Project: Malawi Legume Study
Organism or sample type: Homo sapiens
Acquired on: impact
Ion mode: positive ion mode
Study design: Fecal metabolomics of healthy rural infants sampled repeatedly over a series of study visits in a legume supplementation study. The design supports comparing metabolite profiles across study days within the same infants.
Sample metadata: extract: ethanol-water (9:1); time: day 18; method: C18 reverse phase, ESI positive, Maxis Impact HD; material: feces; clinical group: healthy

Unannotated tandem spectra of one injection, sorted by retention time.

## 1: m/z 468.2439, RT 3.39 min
(156.1025;5) (163.0678;7) (209.1214;8) (211.1297;17) (212.1304;11) (249.1239;6) (265.1380;8) (269.1284;17) (272.1461;7) (285.1563;35)
(325.1085;6) (330.0314;6) (332.9967;6) (339.2212;6) (343.1605;16) (344.1730;100) (345.1701;22) (367.1568;6) (369.0717;7) (369.1297;8)
(372.4422;8) (376.3007;7) (381.9895;6) (424.1730;6) (427.7973;5) (453.2542;7) (466.2286;22) (468.2459;70)

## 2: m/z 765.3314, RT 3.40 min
(163.0466;3) (180.0969;3) (187.0681;3) (269.1291;4) (270.1307;4) (318.9087;3) (343.1653;24) (344.1714;7) (385.1747;10) (386.1737;4)
(423.9340;3) (474.1433;3) (475.0072;4) (501.1903;4) (519.0988;5) (519.1971;100) (520.1066;4) (520.1493;4) (520.2064;30) (521.2006;4)
(641.2652;4) (642.2748;5) (644.2772;3) (668.6389;3) (684.4092;4) (744.9171;3) (763.3179;17) (765.3329;74)

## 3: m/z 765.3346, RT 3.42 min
(164.0692;6) (211.1223;4) (283.1486;3) (343.1270;4) (343.1689;15) (344.1717;9) (385.1772;5) (386.1675;5) (430.8663;3) (464.2282;3)
(466.2364;3) (503.1362;3) (519.1977;100) (519.8190;3) (520.1667;6) (520.2042;23) (521.2041;4) (560.5405;3) (590.3035;3) (599.0860;3)
(640.2141;3) (641.2676;4) (643.2794;5) (726.5237;3) (728.2723;3) (747.3099;4) (763.3381;13) (765.3324;63)

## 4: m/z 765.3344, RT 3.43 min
(252.1271;4) (343.1651;32) (344.1677;16) (345.1777;4) (385.1728;8) (466.2306;4) (501.1938;12) (519.1182;4) (519.1989;100) (520.1971;27)
(521.1985;5) (553.0305;5) (590.3159;4) (591.3029;7) (600.1232;4) (618.6343;4) (640.2153;5) (640.2594;5) (642.2701;9) (643.2760;7)
(656.4141;4) (659.0455;4) (712.3480;4) (714.9471;4) (747.3112;4) (763.2422;5) (763.3179;14) (765.3340;68)

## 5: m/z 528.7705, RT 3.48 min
(121.0867;9) (140.0728;19) (163.0382;16) (177.0585;16) (183.1259;9) (249.0199;11) (281.1311;10) (308.0298;9) (332.0855;9) (347.9858;9)
(355.1003;11) (370.1219;10) (373.9943;10) (388.9640;10) (394.7826;9) (400.8686;9) (412.2954;11) (419.0207;11) (432.0173;10) (444.9449;10)
(457.2014;15) (467.1552;9) (487.3209;10) (487.4264;11) (508.6597;10) (519.6716;10) (519.7671;20) (528.7734;100)

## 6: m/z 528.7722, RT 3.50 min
(76.0397;13) (97.0308;9) (110.0691;14) (163.0587;10) (165.9860;10) (177.0555;9) (194.1220;9) (213.1586;9) (215.1309;9) (266.3033;10)
(300.1953;9) (324.0996;9) (337.0864;14) (344.0716;10) (377.1700;9) (390.2697;11) (405.1723;11) (455.3376;14) (460.9348;12) (468.0847;9)
(472.5712;11) (478.1113;12) (487.4438;9) (497.2365;10) (506.0266;10) (527.0302;10) (527.1580;9) (528.7718;100)

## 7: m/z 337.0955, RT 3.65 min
(111.0649;18) (112.0890;13) (124.0765;47) (125.0802;29) (151.1119;14) (157.0901;12) (196.0209;17) (207.0804;13) (229.1291;11) (236.0372;12)
(247.0913;15) (248.0388;15) (249.0759;11) (254.1008;12) (274.1193;18) (284.0906;13) (285.0807;14) (296.1571;15) (297.1371;13) (298.1771;11)
(299.9986;13) (306.1219;13) (307.1139;16) (315.1338;22) (323.1298;32) (324.1411;100) (327.1334;12) (331.1818;11)

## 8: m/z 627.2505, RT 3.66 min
(189.0829;13) (209.9687;10) (242.9589;15) (245.9291;12) (269.0959;13) (300.1498;13) (316.9776;13) (323.1286;10) (343.1636;31) (365.1463;13)
(381.1068;16) (382.1106;13) (383.1398;18) (387.0062;11) (399.1271;58) (401.1628;10) (403.1145;13) (444.0656;10) (460.1750;12) (506.2107;20)
(547.7327;11) (560.1515;11) (573.1218;11) (589.1525;14) (613.3348;10) (622.0366;11) (624.0352;100) (627.2562;31)

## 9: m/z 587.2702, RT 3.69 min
(164.0710;3) (211.1230;4) (343.1661;100) (344.1696;18) (464.2188;5) (465.2258;4) (466.2325;3) (467.2408;2)

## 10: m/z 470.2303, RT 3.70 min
(157.1124;12) (171.0649;8) (180.1032;13) (196.1044;12) (199.1203;14) (211.1206;15) (213.1362;9) (261.0247;10) (266.1188;11) (296.0690;10)
(299.0953;9) (324.1400;14) (339.1252;9) (343.1766;10) (344.1740;9) (345.1460;100) (346.1483;35) (347.1460;9) (365.1048;8) (366.9931;9)
(379.9924;11) (390.2053;10) (407.9099;9) (453.1078;9) (456.3588;8) (468.1556;11) (468.2463;23) (470.2270;41)

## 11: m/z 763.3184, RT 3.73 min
(301.1602;12) (331.1690;11) (343.1680;16) (344.1714;31) (345.1806;13) (346.1918;13) (360.1944;14) (403.1899;11) (445.2010;12) (461.1929;11)
(462.2064;32) (463.2069;38) (463.5351;11) (465.2221;15) (475.6890;12) (506.1567;12) (587.2827;29) (614.8748;13) (622.0340;15) (638.2253;20)
(639.2360;30) (640.2576;30) (726.1872;13) (732.3449;12) (759.7182;11) (760.3867;19) (761.2899;21) (763.3189;100)

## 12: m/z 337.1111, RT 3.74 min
(80.0495;5) (87.0280;5) (117.0699;4) (124.0760;9) (125.0884;6) (139.0479;4) (157.0570;4) (159.0019;5) (175.1580;6) (176.0873;6)
(239.0336;6) (255.0557;5) (275.1610;4) (277.8988;4) (286.1179;5) (293.1562;4) (313.2055;6) (314.0371;6) (319.1604;7) (324.1390;8)
(325.0703;4) (325.1331;6) (326.1353;5) (327.1125;5) (328.1642;5) (335.1452;8) (335.2762;7) (337.1071;100)

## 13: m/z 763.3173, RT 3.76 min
(156.0764;11) (163.0361;14) (297.1169;11) (299.1385;11) (330.1654;15) (331.1811;13) (343.1634;10) (346.1850;17) (386.1858;12) (390.1783;23)
(404.1992;18) (446.2134;11) (462.2063;34) (463.2039;34) (464.2232;15) (519.1964;13) (541.1143;12) (575.2690;12) (585.2734;11) (586.2793;23)
(587.2953;21) (589.2956;22) (638.2421;15) (639.2324;30) (640.1536;11) (640.2552;12) (761.3018;54) (763.3171;100)

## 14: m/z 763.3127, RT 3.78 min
(291.9637;10) (298.1322;11) (331.1654;9) (344.1443;10) (344.1790;16) (346.1976;10) (390.1862;24) (403.1904;11) (404.1937;23) (419.1809;9)
(455.0349;9) (460.9765;11) (462.1983;38) (463.2074;20) (464.2103;15) (519.1948;9) (520.2002;15) (567.8434;12) (585.2515;14) (587.2877;14)
(588.2903;14) (638.2328;20) (639.2473;19) (640.2530;17) (673.4901;9) (717.5448;10) (761.3002;50) (763.3136;100)

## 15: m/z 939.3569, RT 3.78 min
(144.0438;10) (183.1092;10) (241.0824;9) (299.0984;16) (299.1398;100) (300.1445;25) (303.1503;11) (355.1278;10) (367.1185;10) (432.3251;10)
(461.1905;12) (475.1786;50) (476.1828;28) (488.5142;11) (499.6021;9) (501.0911;10) (542.0149;10) (544.2675;9) (569.2238;10) (578.1203;10)
(622.0447;10) (630.3959;9) (759.2808;13) (777.2962;21) (778.2856;9) (823.9611;11) (849.2672;10) (939.3531;12)

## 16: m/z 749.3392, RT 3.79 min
(153.0506;13) (211.0773;17) (346.1892;22) (404.1530;12) (404.1931;15) (430.1487;11) (444.1628;10) (462.1981;20) (463.2135;28) (490.6707;13)
(554.2321;10) (556.6397;11) (585.2859;17) (618.1094;12) (622.0369;13) (626.2236;11) (626.2545;12) (657.7325;18) (691.1933;13) (691.3857;11)
(706.3263;10) (732.3367;11) (732.5724;15) (732.8625;11) (743.9758;11) (747.3130;49) (747.4003;12) (749.3350;100)

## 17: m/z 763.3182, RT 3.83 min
(299.0981;7) (299.1393;11) (323.1391;7) (331.1728;8) (332.1733;7) (344.1770;21) (345.1812;11) (347.1932;7) (361.1909;7) (403.1861;8)
(404.2050;15) (418.2043;7) (462.2002;30) (463.2068;24) (464.2134;17) (475.1678;7) (574.1054;8) (584.2696;10) (585.2809;8) (586.2372;7)
(587.2947;13) (588.2889;11) (638.2336;23) (639.2415;36) (640.2546;9) (641.2582;9) (761.3156;35) (763.3230;100)

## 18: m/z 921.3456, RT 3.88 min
(207.0628;11) (268.9183;11) (297.1250;54) (298.1250;11) (299.1400;24) (303.1262;10) (394.1363;12) (435.0083;11) (438.5261;9) (453.9128;9)
(465.2199;9) (475.1606;10) (520.0632;9) (530.4523;10) (561.7814;9) (562.4473;14) (578.0717;12) (583.2647;100) (584.0610;8) (584.2628;29)
(585.2665;11) (625.2167;10) (650.3545;10) (669.0797;10) (747.8536;9) (759.2852;27) (908.9992;9) (921.3372;60)

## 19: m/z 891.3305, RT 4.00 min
(166.0854;8) (225.1024;8) (254.2357;9) (297.1210;29) (341.1128;10) (360.0938;8) (402.2033;9) (421.2020;10) (447.2752;9) (488.1969;14)
(507.0281;10) (517.1295;9) (583.2585;100) (584.2654;23) (620.1611;9) (622.4662;11) (639.1682;11) (649.0733;8) (755.4645;9) (759.2836;13)
(767.6207;9) (794.3785;9) (807.6667;11) (861.0748;10) (878.9431;9) (887.9579;14) (889.0626;10) (891.3228;30)

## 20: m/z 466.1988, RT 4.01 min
(99.0765;4) (133.9601;4) (149.0747;4) (208.0125;4) (248.0317;4) (268.0843;4) (273.1266;5) (285.1221;8) (286.1288;4) (298.1327;4)
(301.6975;5) (304.1194;7) (307.1158;4) (307.2392;4) (324.1546;5) (332.1466;4) (334.1362;5) (344.1718;4) (376.1599;4) (397.3129;4)
(406.1729;17) (406.2064;6) (407.1718;4) (423.5024;4) (451.3349;8) (454.6624;5) (464.2800;4) (466.2018;100)

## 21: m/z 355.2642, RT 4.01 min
(79.0547;9) (93.0708;9) (95.0856;24) (101.0588;13) (107.0831;16) (118.0704;11) (121.1008;9) (159.1151;15) (160.1299;11) (161.1334;11)
(183.1225;12) (184.1207;10) (193.1241;16) (199.0979;9) (199.1231;10) (199.1470;13) (209.1322;9) (241.0912;9) (245.1512;14) (246.0691;10)
(247.1709;12) (261.1862;17) (289.9170;9) (314.9573;10) (318.0918;9) (331.2123;11) (333.7819;11) (355.2668;100)

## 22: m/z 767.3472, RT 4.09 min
(123.0978;8) (180.1039;100) (284.1366;11) (299.1414;15) (301.1570;24) (303.1668;36) (304.1823;8) (343.1645;26) (344.1766;17) (356.1359;39)
(385.1809;9) (410.4064;8) (410.8351;8) (459.1698;8) (460.1178;8) (463.2172;9) (477.1858;12) (479.1991;32) (519.1981;43) (520.1637;9)
(520.2012;21) (520.6555;10) (642.2615;23) (644.2811;34) (683.6205;8) (764.3387;14) (765.3348;12) (767.3536;32)

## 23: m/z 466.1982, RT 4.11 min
(81.0681;8) (121.0958;8) (154.1239;10) (226.1134;11) (229.1411;12) (239.1060;10) (269.1731;9) (277.1296;8) (281.1204;9) (282.1080;9)
(288.8945;10) (294.1345;8) (310.9514;9) (323.1726;9) (330.1336;9) (332.1303;9) (340.0873;9) (345.1653;11) (348.0149;10) (375.1721;9)
(376.0325;10) (389.1723;11) (393.1715;17) (394.1758;10) (406.1892;18) (427.1096;9) (464.2578;11) (466.1955;100)

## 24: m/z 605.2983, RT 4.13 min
(148.0775;25) (166.0862;100) (180.1002;71) (257.1308;17) (285.1262;16) (289.1591;23) (291.1724;52) (292.1707;15) (299.1443;12) (301.1536;38)
(302.1559;13) (303.1337;21) (303.1666;34) (304.1336;20) (313.1045;14) (343.1648;13) (359.1679;19) (431.2888;11) (470.2274;13) (478.2223;13)
(479.2040;18) (480.1883;11) (480.2198;29) (568.2535;11) (586.2789;15) (587.2936;12) (603.2879;24) (605.3030;80)

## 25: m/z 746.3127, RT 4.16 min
(199.1211;6) (206.0931;6) (238.1081;10) (297.1210;42) (298.1241;8) (299.1330;12) (304.1185;8) (323.1372;11) (343.1877;6) (374.0875;6)
(394.0449;6) (399.1508;6) (461.1963;9) (465.7793;7) (517.5509;6) (538.2490;9) (580.4892;6) (583.1966;14) (583.2571;100) (584.2631;35)
(590.4899;6) (609.2474;6) (622.2409;7) (625.1970;6) (663.4921;9) (732.3311;7) (739.8931;6) (746.3095;32)

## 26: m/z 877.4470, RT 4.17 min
(181.2031;8) (299.1377;100) (300.1415;8) (343.1689;8) (352.3534;9) (375.1956;10) (434.2054;12) (449.2355;8) (461.1974;32) (462.2124;13)
(479.0353;8) (506.2389;15) (507.2366;21) (508.2397;31) (509.2467;15) (517.7001;10) (585.2652;13) (592.5737;9) (629.3006;56) (630.3029;27)
(631.3171;59) (632.3282;18) (646.4595;8) (664.1256;9) (698.1862;10) (747.3276;14) (875.4264;33) (877.4434;63)

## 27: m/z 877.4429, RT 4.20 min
(213.1734;14) (299.1461;30) (367.1609;11) (375.1965;16) (376.2089;12) (391.2122;12) (431.1540;11) (431.1810;11) (434.2034;19) (461.1985;12)
(465.1392;12) (505.9954;10) (506.2272;12) (507.2357;31) (508.2495;29) (517.7578;10) (545.6608;11) (571.2941;16) (591.3376;13) (629.3011;90)
(630.3047;30) (631.3128;100) (632.3205;29) (753.3669;16) (754.3802;11) (762.2681;12) (824.3217;10) (875.4305;76)

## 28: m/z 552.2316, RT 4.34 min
(86.0954;8) (119.0843;7) (161.1051;7) (176.1607;7) (181.0992;8) (272.9898;8) (273.0957;7) (307.1728;14) (315.1650;8) (369.9381;11)
(395.2373;13) (407.1723;8) (413.2359;65) (414.2467;14) (431.2510;38) (449.2489;8) (487.4477;9) (488.4493;9) (493.1881;16) (509.2290;8)
(511.2030;39) (514.7698;12) (528.2276;8) (529.1508;14) (529.2147;100) (530.2172;23) (531.2136;15) (552.2289;8)

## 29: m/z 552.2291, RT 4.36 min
(83.0842;4) (245.0876;4) (269.1106;6) (272.8587;4) (307.0283;4) (314.1349;4) (325.0901;4) (335.1403;4) (349.1715;4) (357.2624;5)
(392.1581;4) (395.2289;19) (411.2133;8) (413.2361;54) (414.2428;12) (415.2398;4) (431.2523;35) (432.2519;10) (449.2611;13) (493.1938;18)
(494.1888;5) (511.2026;15) (512.2056;9) (513.2012;5) (529.0983;5) (529.2132;100) (530.1525;4) (530.2157;24)

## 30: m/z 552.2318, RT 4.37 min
(201.1453;6) (237.0754;6) (269.1071;5) (291.1364;5) (332.1750;5) (377.2202;5) (379.0960;7) (395.2296;32) (396.2307;11) (413.2362;69)
(414.2424;25) (415.2333;9) (431.2453;36) (432.2534;14) (449.2543;6) (493.1948;27) (494.1944;7) (494.2281;6) (511.2035;61) (512.2085;12)
(529.1445;9) (529.2155;100) (530.2170;26) (531.2100;9) (531.2535;9) (532.2210;5) (533.2065;5) (547.2150;6)

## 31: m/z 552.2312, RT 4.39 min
(148.0541;4) (154.9335;6) (175.1464;5) (251.0928;3) (269.1031;4) (283.1253;4) (313.1471;4) (335.0563;3) (349.0618;6) (378.2155;4)
(395.2239;29) (396.2302;8) (413.2384;40) (414.2418;18) (429.2422;3) (431.2530;22) (432.2427;5) (449.2318;4) (449.2715;11) (493.1921;16)
(494.1986;12) (511.2074;38) (512.2109;10) (513.2316;4) (529.2148;100) (530.2256;22) (531.2211;5) (552.2261;7)

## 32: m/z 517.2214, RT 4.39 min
(116.0757;11) (136.1234;10) (142.9374;100) (143.9351;13) (160.9504;23) (162.1073;15) (163.1136;11) (192.8785;9) (205.1184;8) (210.0620;10)
(221.1519;9) (237.1839;10) (269.2301;9) (282.9182;8) (325.3086;9) (346.1994;12) (357.2822;11) (361.1737;8) (398.7178;14) (401.9253;9)
(421.2010;10) (426.0300;9) (450.5456;9) (476.0219;10) (476.4965;9) (514.3914;27) (515.3857;12) (517.2220;53)

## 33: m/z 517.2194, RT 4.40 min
(133.0979;10) (142.9173;14) (142.9386;100) (144.0757;9) (144.9281;8) (159.1156;10) (160.9486;14) (166.0808;8) (171.0291;10) (173.0921;8)
(186.0723;11) (194.0379;8) (208.1146;7) (212.9161;7) (217.0801;9) (225.1645;15) (369.6650;12) (376.1729;12) (378.9303;11) (417.1506;11)
(428.5190;11) (454.0160;9) (454.7037;9) (484.3509;8) (503.3696;8) (514.3888;42) (515.3926;19) (517.2228;70)

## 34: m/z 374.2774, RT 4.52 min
(119.0849;3) (133.1009;4) (145.1024;5) (147.1160;3) (159.1174;7) (161.1324;4) (173.1336;4) (183.1187;3) (185.1327;4) (187.1469;3)
(197.1345;3) (199.1503;6) (209.1364;3) (213.1663;6) (227.1435;4) (227.1800;6) (239.1786;9) (245.1538;10) (247.1706;4) (254.2042;8)
(255.2106;3) (273.1872;4) (319.2419;3) (337.2522;6) (355.2638;100) (356.2670;31) (357.2701;5) (374.2785;10)

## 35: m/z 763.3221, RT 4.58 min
(140.0658;7) (171.0318;7) (180.1022;47) (212.1335;7) (215.0898;8) (271.1430;11) (285.1233;7) (297.1272;31) (299.1391;100) (300.1452;18)
(301.1537;25) (303.1747;15) (344.1725;8) (464.2170;31) (465.2222;13) (471.0435;7) (475.1780;78) (476.1695;18) (506.2286;8) (583.2503;9)
(585.2690;7) (617.0634;8) (640.2566;34) (641.2469;12) (721.1414;7) (759.2831;8) (760.2857;18) (763.3198;38)

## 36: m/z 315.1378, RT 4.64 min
(121.0860;5) (122.0623;5) (145.0281;4) (149.0607;17) (153.0216;4) (157.0836;4) (166.0881;6) (168.0346;5) (172.8949;4) (176.0486;7)
(178.0543;14) (180.1020;100) (181.1047;8) (196.0648;7) (204.0116;4) (214.0780;6) (215.0378;6) (222.0459;12) (240.0518;28) (241.0562;9)
(255.1568;5) (258.0634;14) (290.0233;4) (301.1531;31) (302.1473;6) (303.1696;24) (304.1812;4) (313.1881;4)

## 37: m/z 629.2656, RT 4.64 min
(180.1049;8) (204.0338;8) (242.0840;7) (301.1532;7) (303.1731;13) (327.1007;12) (329.1295;7) (339.1026;10) (345.1149;35) (347.1253;15)
(355.1366;11) (357.1143;12) (359.1288;7) (363.1256;22) (365.1391;21) (366.1441;12) (375.1291;7) (381.1102;13) (399.1196;16) (400.1353;15)
(401.1438;18) (504.1858;15) (505.2022;7) (506.1944;18) (507.2161;6) (508.2231;6) (627.2475;20) (629.2668;100)

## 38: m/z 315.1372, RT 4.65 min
(120.0804;6) (122.0602;11) (124.0739;7) (134.0953;2) (136.1146;2) (149.0592;12) (166.0860;7) (168.0354;3) (178.0534;8) (180.1017;100)
(183.1063;3) (196.0636;5) (204.0357;9) (205.1046;3) (210.0461;3) (222.0416;13) (224.0556;4) (228.0597;2) (240.0556;23) (241.0547;5)
(242.0698;6) (254.0678;3) (258.0663;14) (259.0680;3) (301.1549;31) (302.1569;4) (303.1721;15) (304.1719;4)

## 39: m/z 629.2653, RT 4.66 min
(180.1013;13) (222.0451;10) (236.0616;6) (240.0557;12) (254.0743;15) (301.1533;14) (303.1659;17) (327.1013;17) (329.1161;9) (345.1118;33)
(346.1288;6) (347.1306;37) (357.1039;6) (363.1243;16) (365.1381;11) (366.1480;6) (382.1205;7) (399.1248;18) (400.1312;13) (401.1342;16)
(450.1770;8) (504.1808;11) (505.1830;6) (506.2004;9) (507.2031;11) (508.2057;7) (627.2501;37) (629.2660;100)

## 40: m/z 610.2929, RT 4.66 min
(146.0557;10) (180.1012;77) (181.1077;9) (188.0680;17) (190.0839;12) (202.0847;100) (301.1537;45) (303.1733;54) (304.1747;11) (311.1362;96)
(312.1407;11) (313.1524;75) (323.1380;34) (325.1549;26) (343.1632;22) (344.1738;10) (345.1093;13) (347.1318;10) (365.1382;19) (366.1515;14)
(367.1648;15) (400.1289;11) (401.1358;9) (466.2348;19) (468.2507;19) (488.2150;12) (490.2254;15) (506.1954;10)

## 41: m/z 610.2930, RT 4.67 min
(164.0736;9) (180.1019;96) (181.1037;18) (188.0692;15) (190.0853;10) (202.0842;100) (203.0885;10) (240.0514;9) (301.1553;42) (303.1720;64)
(311.1376;78) (312.1423;16) (313.1517;77) (323.1361;44) (325.1537;29) (343.1663;27) (344.1734;15) (345.1145;19) (347.1271;18) (365.1391;18)
(366.1524;10) (466.2336;16) (468.2484;17) (488.2239;16) (490.2350;12) (506.1907;9) (591.3125;15) (593.3343;8)

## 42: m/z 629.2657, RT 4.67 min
(121.0852;7) (180.1003;35) (181.1041;10) (222.0447;13) (240.0536;22) (254.0728;11) (301.1546;25) (303.1768;16) (329.1131;12) (341.1207;8)
(345.1150;34) (346.1186;10) (347.1260;49) (357.1199;8) (363.1204;33) (365.1355;32) (385.1257;9) (399.1215;8) (400.1321;16) (401.1374;11)
(451.1704;9) (480.2279;9) (504.1779;9) (506.1949;27) (507.1991;11) (508.2030;11) (627.2505;35) (629.2645;100)

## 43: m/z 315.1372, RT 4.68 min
(120.0786;8) (122.0601;10) (124.0751;11) (125.0789;6) (134.0963;8) (138.0878;4) (149.0606;20) (166.0865;15) (178.0555;5) (180.1032;100)
(181.1067;11) (186.0181;3) (196.0674;7) (212.2026;3) (222.0427;29) (223.0244;4) (240.0558;49) (242.0724;7) (254.0724;4) (257.1585;5)
(258.0639;21) (259.0668;3) (262.0574;5) (301.1555;23) (302.1645;4) (303.1735;14) (304.1574;3) (315.1357;4)

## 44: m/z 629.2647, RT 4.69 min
(138.0937;10) (180.0982;25) (204.0328;10) (222.0435;20) (224.0635;8) (237.0683;7) (301.1536;7) (303.1726;8) (329.1170;11) (341.1099;6)
(345.1149;28) (346.1176;12) (347.1296;21) (348.1265;8) (363.1247;16) (365.1400;24) (377.1316;11) (382.1227;6) (385.1400;6) (399.1203;9)
(400.1313;7) (401.1366;11) (504.1867;13) (506.1980;17) (507.2213;12) (524.2365;7) (627.2447;20) (629.2659;100)

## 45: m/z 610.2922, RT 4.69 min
(124.0749;11) (149.1331;10) (180.1028;82) (181.1069;21) (202.0845;92) (301.1576;51) (303.1714;100) (304.1791;10) (311.1393;64) (312.1360;12)
(313.1528;77) (314.1299;11) (314.1598;11) (323.1351;46) (323.1742;10) (325.1506;46) (327.1007;14) (343.1672;26) (347.1317;19) (359.1306;16)
(365.3204;16) (366.1440;12) (367.1682;12) (383.3301;23) (468.2485;15) (488.2061;16) (490.2274;19) (591.3127;11)

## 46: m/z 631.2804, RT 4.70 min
(180.1014;16) (204.0344;10) (218.0466;9) (224.0562;10) (236.0606;10) (240.0509;13) (301.1486;10) (303.1679;10) (327.1057;14) (335.1344;11)
(341.1312;16) (345.1254;13) (347.1303;39) (357.1081;12) (359.1262;9) (363.1309;10) (365.1407;29) (366.1347;12) (382.1266;9) (400.1358;18)
(401.1324;12) (450.1751;11) (452.1883;15) (506.1958;14) (508.2122;15) (587.2805;13) (629.2657;100) (631.2827;50)

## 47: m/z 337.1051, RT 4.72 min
(79.0573;7) (117.9979;8) (122.0633;6) (124.0744;16) (156.0999;6) (162.0015;6) (178.0569;6) (180.1005;100) (182.0710;6) (196.0639;11)
(204.0317;11) (219.1241;7) (222.0481;17) (223.0497;9) (229.9645;7) (232.0868;6) (240.0556;31) (242.0690;6) (258.0657;15) (301.1524;47)
(303.1395;13) (303.1680;23) (305.1224;6) (313.0584;6) (315.1389;29) (316.1371;12) (327.0961;7) (337.1039;77)

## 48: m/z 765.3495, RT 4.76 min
(180.0570;6) (180.1035;25) (181.1059;11) (251.1174;4) (271.1494;4) (297.1229;15) (299.1414;89) (300.1434;20) (301.1566;14) (302.1629;7)
(303.1714;13) (304.1766;6) (335.1339;4) (442.8816;4) (458.1611;4) (463.1793;4) (464.1647;4) (464.2177;40) (465.2179;15) (475.1739;100)
(476.1732;20) (587.2845;5) (589.3243;7) (640.1833;4) (640.2518;29) (641.2615;14) (660.0629;3) (763.3171;24)

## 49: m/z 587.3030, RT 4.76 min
(122.0637;5) (124.0765;9) (164.0706;13) (166.0859;9) (180.1026;71) (181.1050;7) (211.1228;8) (291.1696;6) (297.1241;6) (299.1440;7)
(301.1565;40) (303.1685;21) (330.1579;5) (343.1647;100) (344.1727;32) (444.2246;13) (444.7230;6) (445.2278;12) (445.7324;6) (462.2039;9)
(463.2076;9) (464.2206;24) (465.2291;8) (466.2340;14) (467.2361;6) (468.2462;6) (584.2710;9) (585.2768;5)

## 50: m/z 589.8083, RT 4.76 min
(122.0611;5) (124.0762;8) (136.0762;6) (164.0703;12) (166.0869;8) (180.1025;100) (181.1051;7) (291.1756;9) (297.1270;8) (301.1560;37)
(302.1583;13) (303.1712;51) (343.1664;90) (344.1736;39) (345.1843;6) (382.6881;6) (444.2220;9) (444.7248;7) (445.2279;10) (445.7356;7)
(462.2005;5) (464.2184;10) (465.2264;10) (466.2374;8) (467.2405;6) (468.2486;16) (469.2540;5) (587.2885;9)

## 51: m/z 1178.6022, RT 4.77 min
(267.1294;5) (272.1362;5) (343.1656;100) (344.1676;14) (462.1806;8) (464.2215;16) (465.2281;5) (466.2507;7) (560.2013;6) (587.2814;7)
(589.1097;6) (589.3009;83) (590.3145;23) (591.3109;16) (592.3256;12) (593.3426;5) (595.2422;5) (641.2828;6) (642.3303;4) (766.3667;4)
(796.3397;5) (806.3875;5) (898.7563;5) (907.4910;4) (914.3541;5) (952.7627;4) (1175.5830;8) (1178.6140;6)
